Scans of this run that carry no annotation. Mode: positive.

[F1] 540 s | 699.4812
699.4802:1000
679.4650:40
621.4192:41
563.3786:61
505.3365:54
448.2981:22
447.2946:74
390.2584:24
389.2527:64
331.2130:25
313.2020:26
233.1791:28
186.1288:39
175.1380:32
157.1262:30
133.0925:24
117.0948:84
99.0853:24

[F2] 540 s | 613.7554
611.8931:579
611.3912:1000
611.0712:195
610.7358:183
581.3386:103
505.3329:197
447.2960:323
389.2521:311
355.0743:121
349.1856:130
331.2078:113
233.1792:84
175.1377:189
157.1260:94
133.0908:158
117.0961:359
99.0854:112
89.0648:109

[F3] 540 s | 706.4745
706.4660:1000
703.7926:277
703.4565:260
670.9572:155
670.4644:214
621.4191:135
563.3762:141
447.2895:150
177.1163:274
175.1375:240
157.1260:152
144.0796:190
133.0890:231
117.0956:438
115.0788:182
99.0838:213
89.0646:197
87.0488:133

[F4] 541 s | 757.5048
757.5044:1000
737.4904:55
679.4492:53
621.4205:91
563.3776:59
563.3398:45
505.3370:85
447.2947:105
438.2914:39
409.2724:44
389.2536:61
233.1788:42
175.1369:83
157.1255:67
157.1091:45
117.0948:136
117.0595:37
115.0795:60

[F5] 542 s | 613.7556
611.8907:613
611.3942:1000
611.0683:227
610.7325:312
610.3926:218
581.3506:236
563.3719:243
523.3094:215
505.3308:400
447.2900:472
389.2535:603
349.1875:216
233.1776:230
175.1380:293
133.0913:237
117.0953:448
115.0802:251
89.0642:178

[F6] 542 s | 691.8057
689.4507:396
689.1143:433
688.7847:718
688.4514:291
563.3762:316
505.3350:368
447.2961:636
389.2521:548
233.1786:355
177.1183:336
175.1369:826
157.1264:504
133.0902:633
117.0957:1000
115.0787:417
108.0915:307
89.0642:305
87.0486:285

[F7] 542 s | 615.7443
615.7426:1000
581.3562:55
563.3749:83
534.3376:46
523.3133:42
505.3325:121
447.2903:131
407.2252:42
389.2545:164
349.1876:52
331.2134:52
313.1986:54
233.1777:52
175.1372:71
133.0914:58
117.0956:99
99.0858:48
89.0646:42

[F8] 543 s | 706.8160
704.1288:385
703.7891:425
703.4680:771
697.4334:335
649.1082:403
648.7689:439
563.3850:359
447.2943:522
233.1783:540
177.1174:491
175.1369:1000
157.1278:622
144.0813:366
133.0911:868
117.0945:922
115.0790:484
89.0649:649
87.0478:394

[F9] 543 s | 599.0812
596.3904:553
596.0593:375
595.3735:438
563.3820:536
505.3349:687
483.3026:293
479.2893:357
447.2946:1000
389.2534:643
371.2401:329
363.2082:449
331.2130:435
313.2063:403
177.1166:314
175.1358:585
133.0907:458
117.0943:761
87.0489:268

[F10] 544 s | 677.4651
674.7792:682
674.4479:1000
674.2117:360
674.1103:765
593.3885:295
563.3745:295
521.3316:283
447.2902:374
363.1980:303
233.1783:501
177.1169:631
175.1378:689
157.1271:473
133.0902:578
117.0951:979
115.0795:457
99.0858:482
89.0638:498

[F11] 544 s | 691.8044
689.4450:368
689.1099:447
688.7838:743
688.4457:368
621.4172:359
563.3791:541
505.3377:422
447.2949:664
389.2538:424
233.1794:483
177.1187:321
175.1369:777
157.1275:421
133.0907:551
117.0959:1000
115.0801:385
99.0853:408
87.0496:311

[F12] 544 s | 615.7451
615.7411:1000
612.3969:90
581.3596:52
563.3790:95
506.3361:58
505.3301:134
448.2979:51
447.2910:173
407.2316:53
389.2545:190
349.1900:85
331.2118:94
313.2010:64
175.1378:117
133.0910:64
117.0949:128
99.0847:81
89.0649:54

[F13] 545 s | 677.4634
674.4478:663
674.2074:313
674.1050:625
505.3333:342
447.2856:355
405.2468:455
389.2522:341
347.2099:342
233.1808:521
177.1171:505
175.1382:577
157.1277:346
133.0898:696
117.0944:1000
115.0786:363
99.0847:403
89.0641:494
87.0490:397

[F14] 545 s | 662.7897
660.4311:247
660.1006:405
659.7661:1000
659.4395:771
621.4229:249
505.3333:354
447.2915:403
389.2499:344
363.2033:252
177.1177:405
175.1377:539
157.1296:344
133.0902:633
117.0955:535
115.0790:253
99.0839:321
89.0647:266
87.0480:472

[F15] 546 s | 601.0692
601.0671:1000
595.3712:66
563.3773:84
537.3278:48
505.3362:68
483.3048:45
454.2878:70
447.2939:119
396.2451:63
389.2523:127
371.2455:51
331.2096:47
313.1993:71
305.1584:54
177.1188:45
175.1378:122
133.0874:46
117.0954:107

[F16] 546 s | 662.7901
660.0942:540
659.7654:1000
659.4346:522
621.4183:440
563.3786:381
505.3351:500
447.2917:734
405.2523:330
389.2501:413
233.1806:379
177.1156:398
175.1373:928
144.0814:326
133.0910:843
117.0960:958
99.0854:547
89.0644:418
87.0494:462

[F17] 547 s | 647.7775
645.7626:245
645.4236:541
645.0914:843
644.7556:1000
595.3655:175
563.3697:228
505.3370:250
447.2910:197
419.2675:190
407.1893:197
389.2519:308
177.1181:252
175.1367:425
133.0914:344
117.0954:672
115.0793:183
99.0840:248
89.0630:211

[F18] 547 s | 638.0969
636.0897:83
635.7571:336
635.4236:558
635.1467:157
635.0884:1000
634.7548:640
621.4217:110
505.3357:110
448.2993:92
447.2966:133
389.2559:97
371.2473:75
175.1366:148
133.0901:141
117.0945:261
115.0802:105
99.0849:79
87.0488:199

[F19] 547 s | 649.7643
649.7641:1000
647.4095:89
647.0759:80
646.7490:67
621.4206:52
563.3726:51
505.3358:116
447.2939:77
393.2091:48
389.2524:76
233.1786:79
177.1164:51
175.1376:104
144.0817:51
133.0887:111
117.0950:136
99.0843:63
89.0627:75

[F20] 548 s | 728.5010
728.5007:1000
679.4630:37
621.4195:59
563.3776:51
506.3407:30
505.3362:81
447.2949:75
389.2533:64
331.2123:25
313.2021:27
233.1780:25
186.1286:42
175.1366:50
157.1251:19
157.1075:23
117.0950:66
115.0789:23
99.0854:26

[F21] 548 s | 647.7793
645.7522:294
645.4244:456
645.0980:1000
644.7555:935
625.3815:286
621.4174:344
563.3789:348
505.3337:569
447.2922:556
410.2571:316
389.2490:475
177.1161:403
175.1368:841
157.1245:458
133.0899:550
117.0959:958
115.0796:422
87.0495:419

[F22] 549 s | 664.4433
664.4402:1000
621.4158:51
611.3611:50
563.3752:83
505.3348:108
491.3090:60
447.2928:121
437.2411:60
433.2663:47
389.2536:94
375.2289:48
233.1780:50
175.1371:101
157.1231:60
117.0942:127
99.0857:50
89.0639:46
87.0480:56

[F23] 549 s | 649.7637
649.7647:1000
647.4140:56
625.3840:45
621.4158:48
563.3746:55
505.3344:80
447.2934:101
411.2530:37
393.2117:37
389.2533:120
353.2133:40
349.1872:38
331.2119:38
233.1769:53
175.1379:79
133.0911:86
117.0951:65
115.0782:41

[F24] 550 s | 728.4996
728.4997:1000
679.4616:41
622.4185:19
621.4191:47
563.3752:65
505.3350:67
448.2966:21
447.2930:79
389.2524:60
331.2143:18
233.1778:25
186.1278:31
175.1361:51
157.1233:20
157.1076:24
133.0894:20
117.0951:65
99.0844:23

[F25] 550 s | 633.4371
631.9040:395
631.4254:264
630.7474:527
630.4209:1000
630.0812:740
621.4133:263
563.3761:474
506.3412:273
505.3344:503
447.2927:453
389.2504:511
331.2153:285
175.1360:604
157.1249:309
133.0905:613
117.0941:782
115.0789:395
89.0637:279

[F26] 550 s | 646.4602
644.7556:742
644.4177:777
644.0858:627
643.4110:371
625.3788:476
621.4175:387
563.3788:516
505.3350:594
447.2945:1000
440.2693:282
389.2543:685
371.2334:285
233.1766:282
175.1363:655
166.0946:319
133.0909:542
117.0950:938
89.0637:388

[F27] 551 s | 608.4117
606.4039:329
606.0684:336
605.7363:1000
605.4018:753
565.3271:111
563.3774:133
505.3380:245
447.2952:233
439.2674:114
389.2523:301
371.2396:154
313.2013:111
233.1767:115
175.1365:175
133.0900:183
117.0957:229
99.0859:116
87.0489:125

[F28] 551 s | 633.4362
631.9152:387
630.4181:694
630.0792:565
621.4139:511
563.3789:1000
505.3349:971
476.2955:320
447.2921:712
407.2263:331
389.2513:831
349.1857:373
233.1796:523
175.1370:631
157.1065:328
133.0906:762
117.0954:867
99.0850:319
87.0477:334

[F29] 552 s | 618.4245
616.4067:259
616.0757:500
615.7430:735
615.4075:961
563.3818:240
505.3305:485
447.2917:647
389.2504:551
363.2003:273
313.2042:355
233.1772:432
175.1381:373
157.1266:236
133.0888:520
117.0948:1000
99.0842:249
89.0642:436
81.0361:244

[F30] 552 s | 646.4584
644.7561:632
644.4205:1000
644.0828:764
625.3862:152
621.4177:209
563.3790:343
505.3333:387
447.2977:413
440.2684:143
393.2123:181
389.2513:342
382.2354:137
331.2139:215
233.1779:170
175.1366:247
133.0890:185
117.0954:361
99.0855:144

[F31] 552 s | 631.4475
629.7440:859
629.4110:921
621.4199:526
563.3720:611
523.3074:436
505.3344:734
447.2945:922
407.2258:303
389.2490:827
349.1893:341
331.2104:326
313.2022:346
233.1787:318
177.1168:335
175.1382:483
133.0906:542
117.0951:1000
115.0800:460

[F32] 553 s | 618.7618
615.7297:682
615.4038:561
595.3704:607
563.3797:646
537.3262:391
505.3393:774
447.2945:886
421.2422:474
389.2547:892
331.2095:385
313.2033:550
233.1802:409
175.1371:1000
157.1274:384
133.0903:502
117.0960:891
115.0793:496
99.0851:550

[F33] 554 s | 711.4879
708.4664:669
708.1306:703
679.4531:202
651.4307:225
621.4086:207
535.3438:196
505.3312:223
233.1778:351
177.1153:281
175.1382:574
166.0937:235
157.1263:436
133.0904:481
117.0949:1000
115.0791:416
99.0858:277
89.0635:273
87.0479:238

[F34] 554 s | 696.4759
694.4532:325
694.1201:565
693.7865:878
693.4559:1000
693.1119:314
681.4443:328
449.2762:309
447.2896:397
405.2491:311
349.1838:289
233.1792:522
177.1152:363
175.1369:642
157.1257:561
133.0898:746
117.0949:820
115.0796:418
99.0845:586

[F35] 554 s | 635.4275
635.4248:1000
632.4174:96
621.4158:83
563.3776:121
534.3430:80
506.3385:63
505.3362:149
448.3043:80
447.2906:186
407.2270:66
389.2542:227
371.2395:65
349.1843:73
313.2029:63
175.1378:160
157.1274:82
133.0905:70
117.0959:149

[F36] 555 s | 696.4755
694.1175:551
693.7895:758
693.4564:799
693.1141:336
505.3250:388
447.2877:433
389.2503:365
233.1790:403
177.1154:669
175.1360:832
157.1255:356
144.0816:340
133.0896:749
117.0946:1000
115.0799:388
99.0851:459
89.0646:480
87.0487:376

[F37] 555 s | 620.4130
620.4140:1000
595.3722:59
563.3776:78
512.3306:55
505.3361:105
483.3068:46
454.2870:51
447.2929:101
396.2430:55
389.2581:101
363.2016:57
331.2114:49
313.2004:68
305.1600:49
175.1374:68
117.0954:141
115.0807:41
99.0839:44

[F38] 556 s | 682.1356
679.4534:1000
679.1155:782
678.7787:516
667.4258:210
651.4276:210
637.4147:289
593.3925:207
491.3149:204
477.3035:226
447.2912:333
233.1773:241
177.1170:292
175.1363:560
157.1277:313
133.0897:423
117.0955:605
115.0788:269
99.0840:302

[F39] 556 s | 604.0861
601.0663:288
600.7363:355
563.3784:438
506.3337:214
505.3352:476
493.3000:222
461.2908:286
447.2958:1000
435.2579:231
432.2689:227
389.2543:759
377.2163:307
331.2153:248
313.2000:394
175.1376:467
133.0894:397
117.0949:646
99.0838:235

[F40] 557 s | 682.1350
679.4548:1000
679.1126:580
678.7778:560
621.4164:263
505.3337:305
447.2940:378
432.2723:223
389.2533:365
233.1785:319
177.1170:242
175.1368:559
157.1259:260
133.0892:705
117.0959:877
115.0799:265
99.0864:294
89.0650:386
87.0477:229

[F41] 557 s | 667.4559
665.4429:192
665.1042:227
664.7720:427
664.4391:1000
664.1064:549
653.4174:154
637.4142:154
579.3732:139
505.3301:174
389.2489:141
233.1758:159
175.1367:296
157.1266:160
133.0898:365
117.0949:369
115.0791:198
99.0848:265
87.0482:419

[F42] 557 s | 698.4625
698.4619:1000
696.7538:48
696.4698:75
696.2178:44
655.3849:45
621.4199:46
563.3774:59
505.3301:60
455.2742:46
447.2927:104
389.2513:56
233.1771:48
175.1370:85
157.1254:45
133.0891:64
117.0946:101
115.0799:61
89.0638:42

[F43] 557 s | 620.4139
620.4138:1000
595.3743:48
564.3770:47
563.3760:59
537.3271:47
505.3397:100
483.3057:44
447.2979:139
421.2462:53
389.2487:97
363.1987:43
313.2014:66
233.1781:60
175.1364:86
133.0904:62
117.0951:130
115.0799:41
87.0482:44

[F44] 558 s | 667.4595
665.1047:289
664.7763:430
664.4382:1000
664.1025:659
621.4188:286
563.3773:320
505.3266:327
477.3027:365
447.2950:328
389.2494:401
361.2186:268
177.1165:325
175.1374:491
133.0875:442
117.0956:821
115.0796:354
99.0849:302
87.0483:577

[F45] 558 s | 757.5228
757.5206:1000
737.5047:64
679.4604:61
621.4199:82
563.3777:89
506.3397:31
505.3359:101
447.2945:110
389.2526:87
331.2120:37
313.2020:32
233.1798:54
186.1279:51
175.1360:91
157.1245:45
157.1080:43
117.0952:123
99.0844:41

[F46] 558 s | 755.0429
751.8201:233
751.4871:197
737.5026:313
679.4605:399
621.4204:544
563.3755:557
506.3387:203
505.3363:635
447.2938:857
389.2517:531
233.1791:463
186.1286:339
175.1378:740
157.1254:360
157.1065:247
133.0905:205
117.0948:1000
115.0797:274

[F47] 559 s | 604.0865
601.3987:325
601.0564:582
600.7253:923
563.3814:386
551.3442:274
505.3357:837
447.2940:1000
435.2576:313
432.2704:295
389.2529:913
374.2314:282
331.2145:459
319.1749:273
233.1777:358
175.1350:457
151.0882:282
133.0883:432
117.0948:633

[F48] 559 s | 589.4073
586.3932:354
586.0518:599
565.3545:351
563.3802:399
507.3156:440
505.3383:845
449.2730:328
448.3017:391
447.2944:785
429.2834:409
410.2548:395
389.2501:845
313.2049:358
233.1738:363
186.1293:304
175.1357:395
133.0905:350
117.0951:1000

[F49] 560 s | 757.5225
757.5219:1000
737.5044:52
679.4619:67
621.4211:77
563.3791:92
505.3361:106
448.2978:31
447.2957:112
389.2527:86
331.2121:27
313.2024:31
233.1777:40
186.1283:41
175.1373:74
157.1266:43
157.1077:39
117.0951:107
99.0849:36

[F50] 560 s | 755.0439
751.8182:277
737.5021:379
679.4620:545
621.4207:736
563.3776:768
505.3367:834
448.2947:261
447.2954:906
389.2549:728
331.2120:277
233.1779:602
186.1280:334
175.1366:788
157.1261:413
157.1086:246
117.0953:1000
115.0797:337
99.0847:295

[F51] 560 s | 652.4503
650.0981:420
649.7651:751
649.4304:1000
648.9363:241
621.4199:273
563.3793:354
505.3367:389
447.2902:284
391.2327:218
389.2539:392
233.1799:228
175.1373:486
157.1268:324
133.0900:397
117.0954:624
115.0803:282
99.0851:273
87.0496:223

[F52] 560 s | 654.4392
654.4376:1000
652.4365:37
651.7495:37
651.4176:65
621.4178:60
563.3762:53
505.3347:88
447.2909:89
389.2513:59
349.1848:63
233.1799:50
175.1362:85
157.1251:57
133.0902:38
117.0961:113
115.0799:43
99.0855:72
87.0495:44

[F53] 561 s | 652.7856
650.1039:370
649.7662:529
649.4276:660
639.3965:374
623.4005:341
621.4228:422
563.3792:500
505.3352:691
447.2935:721
389.2538:534
233.1803:330
177.1166:373
175.1378:799
157.1269:313
133.0905:523
117.0955:1000
99.0845:361
89.0639:368

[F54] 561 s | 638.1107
636.0933:228
635.9161:509
635.7620:417
635.6622:479
635.4193:968
635.0884:1000
634.7567:804
621.4144:267
505.3387:375
447.2972:485
419.2647:272
389.2534:457
233.1801:260
177.1171:295
175.1372:391
157.1264:255
117.0952:700
87.0497:253

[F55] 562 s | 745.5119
745.5202:409
743.5047:267
742.4899:384
742.1539:385
679.4637:304
621.4258:358
563.3801:453
505.3365:490
447.2942:569
389.2529:430
233.1782:494
177.1176:266
175.1374:993
157.1258:459
133.0911:328
117.0956:1000
115.0801:335
99.0848:475

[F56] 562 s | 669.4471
669.4462:1000
625.3751:64
621.4203:97
563.3778:122
556.3571:60
505.3360:158
498.3134:58
469.2955:64
447.2953:170
440.2661:65
411.2509:70
393.2144:97
389.2512:108
233.1783:68
177.1167:65
175.1370:108
133.0903:86
117.0951:150

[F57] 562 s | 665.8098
664.1036:615
663.7684:913
663.7103:128
663.4390:1000
639.7620:138
621.4178:146
567.3354:126
563.3763:232
505.3358:268
469.2955:140
447.2943:240
393.2124:172
389.2536:225
331.2146:141
175.1372:263
117.0959:352
99.0854:126
87.0489:166

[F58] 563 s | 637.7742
635.9088:361
635.6650:440
635.4213:629
635.0905:568
634.7535:748
634.4178:348
621.4195:460
563.3778:443
505.3351:520
447.2932:841
389.2530:544
331.2117:306
313.2011:312
175.1371:479
133.0887:456
117.0954:1000
115.0790:332
87.0481:330

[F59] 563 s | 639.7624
639.7599:1000
637.9368:47
637.6834:56
637.4263:55
621.4243:58
563.3776:56
505.3373:64
447.2953:98
433.2797:34
389.2522:85
387.2421:33
363.2017:33
175.1366:89
157.1264:45
133.0896:43
117.0948:109
115.0800:44
99.0847:38

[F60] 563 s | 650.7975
649.0919:1000
648.9387:223
648.7579:893
648.7003:149
639.3941:201
621.4161:247
563.3759:357
505.3344:386
476.2972:154
465.2645:150
447.2932:459
389.2504:431
349.1859:229
233.1800:187
175.1369:324
157.1264:207
133.0903:187
117.0948:326

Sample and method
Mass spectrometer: impact
Method: LC-MS C18 positive ESI, maXis Impact
Run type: pooled QC
